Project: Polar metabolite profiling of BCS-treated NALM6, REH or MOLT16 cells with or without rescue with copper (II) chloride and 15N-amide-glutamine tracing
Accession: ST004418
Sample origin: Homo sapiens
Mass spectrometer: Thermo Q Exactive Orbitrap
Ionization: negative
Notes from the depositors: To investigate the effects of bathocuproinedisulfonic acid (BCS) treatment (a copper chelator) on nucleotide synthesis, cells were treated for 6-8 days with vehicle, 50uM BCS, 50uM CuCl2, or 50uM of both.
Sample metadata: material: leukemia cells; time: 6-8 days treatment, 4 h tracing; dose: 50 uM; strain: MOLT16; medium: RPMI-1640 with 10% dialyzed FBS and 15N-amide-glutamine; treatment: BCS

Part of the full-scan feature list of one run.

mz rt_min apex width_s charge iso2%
226.050 8.87 5.3e5 10 - -
319.100 8.87 4.5e5 14 1 -
165.051 8.87 3.9e5 7 - -
135.058 8.87 3.1e5 28 - -
92.048 8.87 2.5e5 12 - -
186.042 8.87 2.1e5 25 - -
219.176 8.87 2.0e5 25 - -
81.046 8.87 1.9e5 20 - -
115.042 8.87 1.5e5 22 - -
372.023 8.89 4.7e5 16 - -
144.970 8.90 5.0e5 10 - -
124.000 8.90 4.7e5 31 - -
284.042 8.90 3.5e5 13 - -
294.083 8.90 3.4e5 16 - -
157.125 8.90 3.1e5 29 - -
252.034 8.90 3.0e5 19 - -
469.101 8.90 2.8e5 15 1 -
665.122 8.90 2.7e5 14 - -
331.556 8.90 2.6e5 10 - -
129.032 8.90 2.6e5 29 - -
109.042 8.90 1.9e5 25 - -
361.101 8.90 1.7e5 16 - -
246.063 8.90 1.5e5 25 - -
373.015 8.90 1.4e5 16 - -
201.983 8.90 1.4e5 13 - -
465.105 8.90 1.4e5 15 - -
291.073 8.92 1.5e6 30 - -
163.075 8.92 4.4e5 20 - -
269.015 8.92 3.9e5 15 - -
159.031 8.92 3.2e5 16 - -
143.109 8.92 2.1e5 22 - -
167.000 8.92 1.8e5 15 - -
199.171 8.92 1.8e5 12 - -
267.062 8.92 1.8e5 12 - -
170.047 8.92 1.6e5 19 - -
383.065 8.94 1.3e6 19 1 -
382.081 8.94 3.3e5 20 1 -
439.091 8.95 1.4e6 10 1 6
380.065 8.95 5.9e5 22 - -
334.047 8.95 5.5e5 3 - -
154.064 8.95 4.4e5 20 - -
438.094 8.95 4.2e5 10 - -
364.070 8.95 3.4e5 20 - -
338.064 8.95 3.3e5 10 - -
193.036 8.95 3.0e5 13 - -
381.085 8.95 2.8e5 13 - -
122.993 8.95 2.5e5 28 - -
336.047 8.95 2.4e5 3 - -
140.037 8.95 2.0e5 20 - -
367.069 8.97 2.6e5 8 - -
168.014 8.97 1.6e6 13 - -
151.005 8.97 1.3e6 12 - -
377.054 8.97 5.5e5 11 - -
271.058 8.97 3.8e5 13 - -
377.085 8.97 3.3e5 16 1 -
171.043 8.97 1.8e5 10 - -
402.014 8.97 1.7e5 9 - -
293.069 8.97 1.5e5 23 - -
172.959 8.97 1.5e5 9 - -
356.111 8.97 1.4e5 22 - -
321.081 8.99 4.2e5 12 - -
255.993 8.99 3.2e5 13 - -
335.063 9.00 9.2e5 12 - -
428.095 9.00 5.7e5 25 - -
319.079 9.00 4.9e5 35 - -
168.055 9.00 4.2e5 12 - -
133.042 9.00 4.1e5 16 - -
378.068 9.00 4.1e5 20 - -
401.057 9.00 3.9e5 10 - -
137.037 9.00 3.7e5 20 - -
123.010 9.00 2.2e5 26 - -
212.003 9.00 1.6e5 7 - -
185.988 9.00 1.6e5 25 - -
437.075 9.02 1.7e5 12 - -
435.079 9.02 1.8e6 19 - -
346.056 9.02 1.1e6 11 1 -
169.063 9.02 5.6e5 16 - -
76.970 9.02 5.1e5 31 - -
419.065 9.02 4.0e5 11 - -
465.070 9.02 3.3e5 13 1 -
563.950 9.02 3.0e5 20 1 -
148.035 9.02 2.8e5 31 - -
377.073 9.02 2.1e5 15 - -
155.002 9.02 2.1e5 9 - -
93.035 9.02 1.5e5 10 - -
395.046 9.02 1.4e5 10 - -
383.048 9.05 1.5e6 8 1 -
409.044 9.05 5.1e5 10 1 -
144.032 9.05 2.8e5 23 - -
698.080 9.05 1.8e5 9 - -
199.074 9.05 1.8e5 10 - -
213.079 9.05 1.4e5 7 - -
407.064 9.06 1.8e5 12 - -
363.038 9.07 1.4e6 9 1 -
381.049 9.07 4.9e5 10 - -
362.042 9.07 3.8e5 8 - -
408.060 9.07 3.4e5 10 - -
333.028 9.07 3.1e5 7 - -
229.987 9.07 3.1e5 4 - -
379.033 9.07 3.0e5 13 - -
